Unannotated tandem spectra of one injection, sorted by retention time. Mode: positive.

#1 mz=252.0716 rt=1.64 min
55.9499 5
80.9451 13
98.9558 14
100.0422 4
116.9666 60
126.9511 9
136.0618 7
144.9616 100
187.0082 28
212.2556 4
229.0557 20

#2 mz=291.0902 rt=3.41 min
97.0425 5
107.0508 6
110.0486 5
123.0453 12
132.0668 5
135.0457 62
137.0253 74
163.0411 100
181.0673 10
245.0837 12
255.0679 6
273.0849 25

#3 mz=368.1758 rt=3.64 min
105.0713 10
107.0507 13
121.0662 5
133.0665 100
149.0618 6
161.0620 6
165.0564 6
177.0569 21
195.0677 14
203.0726 7
237.0940 4
253.0891 6
255.1044 9
267.1053 6
279.1049 20
297.1156 15

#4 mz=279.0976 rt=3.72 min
57.0708 3
95.0617 13
149.0253 82
173.0405 4
173.0538 6
201.0489 31
219.0598 44
279.0968 100

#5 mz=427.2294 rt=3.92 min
70.0661 5
107.0504 7
108.0821 6
120.0822 6
123.0456 7
136.0775 6
138.0933 10
154.0879 7
168.1040 5
180.1043 100
274.1472 12
290.1419 9
305.1896 6

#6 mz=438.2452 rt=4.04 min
72.0817 25
91.0554 9
119.0507 20
147.0459 100
203.1205 5
204.1046 52
274.1951 4
275.1782 7
292.2055 26
421.2155 4
438.2440 44

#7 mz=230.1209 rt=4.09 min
107.0505 100
124.0774 20
230.1207 13

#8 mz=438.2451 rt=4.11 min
72.0817 22
91.0556 5
119.0508 14
147.0459 100
203.1212 6
204.1044 42
274.1951 5
275.1796 7
292.2055 23
438.2441 37

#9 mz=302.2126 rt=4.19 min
86.0975 100
132.1038 11
143.1198 68
171.1149 25

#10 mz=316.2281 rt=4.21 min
86.0975 100
132.1036 4
157.1357 51
185.1309 35
245.1898 4

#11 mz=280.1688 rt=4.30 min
147.0937 11
161.1092 4
173.0731 5
189.1042 7
191.0841 26
217.0999 31
235.1106 100
245.1415 10

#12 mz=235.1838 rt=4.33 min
86.0975 35
118.0667 10
145.0779 13
147.0936 50
161.1095 18
173.0733 22
189.1047 21
191.0839 100
217.0999 94
235.1837 7

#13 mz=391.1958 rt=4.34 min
145.0668 65
213.1304 9
231.1408 100
249.1517 9
291.1962 4
356.1574 21

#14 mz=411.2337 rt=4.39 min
107.0505 16
108.0822 6
120.0823 4
138.0931 27
168.1040 7
180.1042 100
274.1470 19
305.1895 9
411.2326 6

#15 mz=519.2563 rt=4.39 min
107.0506 17
123.0457 11
136.0776 17
138.0933 19
154.0882 18
254.1219 6
260.1314 7
272.1314 100
288.1266 7
366.1748 8
382.1692 20
519.2554 12

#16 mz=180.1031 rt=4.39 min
120.0825 28
121.0901 18
124.9209 6
162.0933 9
180.1042 100

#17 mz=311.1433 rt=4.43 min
107.0505 36
130.0669 100
144.0829 5
146.0618 5
154.0674 4
170.0627 5
188.0733 9
200.0734 7
206.0996 10
222.0942 7
234.0942 25
294.1163 69

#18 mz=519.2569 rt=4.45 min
94.0663 5
107.0504 21
120.0823 6
123.0456 21
136.0775 5
138.0932 50
154.0882 15
200.1100 5
254.1210 6
260.1313 6
272.1314 100
276.1256 5
288.1268 21
382.1693 48
519.2552 19

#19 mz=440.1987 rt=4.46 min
119.0507 11
147.0459 100
309.1006 17

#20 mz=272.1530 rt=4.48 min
81.0708 4
109.0662 9
111.0456 100
121.1026 13
123.1185 9
139.1135 15
149.0977 7
167.1088 45
173.0980 4
191.1088 6
209.1198 19
219.1033 9
237.1141 10
255.1262 45
272.1555 5

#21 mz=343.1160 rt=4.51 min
79.0550 5
81.0708 4
93.0711 4
95.0504 4
107.0505 32
116.0723 6
130.0668 8
174.0395 100
202.0349 20
220.0453 65
237.0721 58
289.1834 7

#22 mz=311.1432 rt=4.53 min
107.0506 40
130.0669 100
144.0828 5
146.0616 8
170.0621 5
188.0733 9
200.0729 7
206.0990 9
234.0941 27
248.1100 6
294.1161 70
311.1437 4

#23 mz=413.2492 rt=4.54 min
55.0553 5
83.0865 7
107.0505 29
122.0980 78
126.0929 7
164.1091 13
182.1199 100
206.0837 4
247.1832 22
283.1144 10
289.1952 5
307.2053 80
413.2480 22

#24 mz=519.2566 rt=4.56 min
107.0507 16
120.0823 10
123.0457 13
134.0980 5
138.0933 29
154.0885 8
179.0962 8
212.1093 4
226.1258 5
228.1046 5
254.1220 5
270.1155 4
271.1227 5
272.1315 69
288.1266 100
382.1689 37
395.2010 9
519.2544 10

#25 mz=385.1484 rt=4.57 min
96.0820 4
120.0823 5
124.0774 26
138.0931 7
180.1042 100
303.1740 39

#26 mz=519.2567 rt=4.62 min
94.0662 6
107.0507 22
120.0823 11
123.0456 17
138.0933 42
154.0883 11
179.0966 7
212.1088 4
260.1305 4
270.1148 5
271.1241 11
272.1316 38
288.1267 100
364.1576 5
382.1694 42
395.2014 13
519.2560 17

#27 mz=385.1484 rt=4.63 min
120.0825 6
124.0774 26
138.0933 8
180.1043 100
303.1742 38

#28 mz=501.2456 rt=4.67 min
107.0506 21
136.0775 14
212.1097 4
254.1206 6
260.1312 5
272.1314 100
366.1745 18
501.2446 11

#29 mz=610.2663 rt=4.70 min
94.0664 14
107.0506 31
108.0822 11
120.0822 5
122.0983 5
136.0777 27
138.0932 26
148.0775 7
198.0938 5
200.1095 23
212.1097 15
226.1257 10
242.1203 11
254.1206 26
261.0935 16
273.0958 4
306.1528 9
367.1379 16
379.1368 88
473.1802 100
610.2622 7

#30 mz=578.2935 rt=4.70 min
107.0504 6
108.0458 6
120.0823 6
124.0772 9
138.0933 15
166.0883 5
168.0675 6
180.1042 100
272.1312 37
303.1738 14
347.1640 22
441.2083 19
472.2498 20

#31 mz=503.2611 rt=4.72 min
107.0506 23
138.0932 23
154.0883 5
212.1097 4
254.1207 7
260.1314 5
272.1315 100
366.1744 19
503.2605 10

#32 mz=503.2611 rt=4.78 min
107.0505 23
138.0932 26
154.0883 6
212.1095 4
254.1205 7
260.1311 6
272.1314 100
366.1743 27
503.2609 12

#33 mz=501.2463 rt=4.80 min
91.0555 5
93.0711 4
94.0664 8
107.0506 49
136.0775 55
154.0882 15
200.1096 6
254.1201 5
260.1318 15
272.1313 100
366.1741 62
501.2436 9

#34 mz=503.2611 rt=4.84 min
94.0664 4
107.0505 33
138.0932 41
154.0882 10
200.1097 4
212.1098 4
254.1204 6
260.1316 9
272.1314 100
366.1743 41
503.2607 14

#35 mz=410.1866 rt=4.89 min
79.0554 4
91.0555 7
107.0506 100
119.0508 19
213.0938 54

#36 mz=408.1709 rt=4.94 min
69.0344 9
105.0349 100
107.0505 31
127.0406 8
267.0895 27

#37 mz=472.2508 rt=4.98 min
108.0459 7
120.0825 4
124.0773 10
138.0934 7
168.0674 5
180.1043 100
303.1742 24
347.1643 26
472.2512 9

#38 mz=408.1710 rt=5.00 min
69.0345 8
105.0349 100
107.0506 29
127.0406 8
231.0678 4
267.0897 26

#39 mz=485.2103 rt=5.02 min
172.0890 8
216.0796 9
243.0907 100
244.0985 10
378.1579 84
379.1653 5

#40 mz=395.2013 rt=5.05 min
79.0550 6
93.0711 5
96.0819 4
120.0825 13
121.0898 5
124.0775 29
197.0861 4
198.0940 17
212.1097 33
226.1254 42
254.1202 11
270.1154 6
271.1236 100
272.1311 61
395.2012 94

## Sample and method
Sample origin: Mus musculus
Instrument: Q Exactive
Dataset: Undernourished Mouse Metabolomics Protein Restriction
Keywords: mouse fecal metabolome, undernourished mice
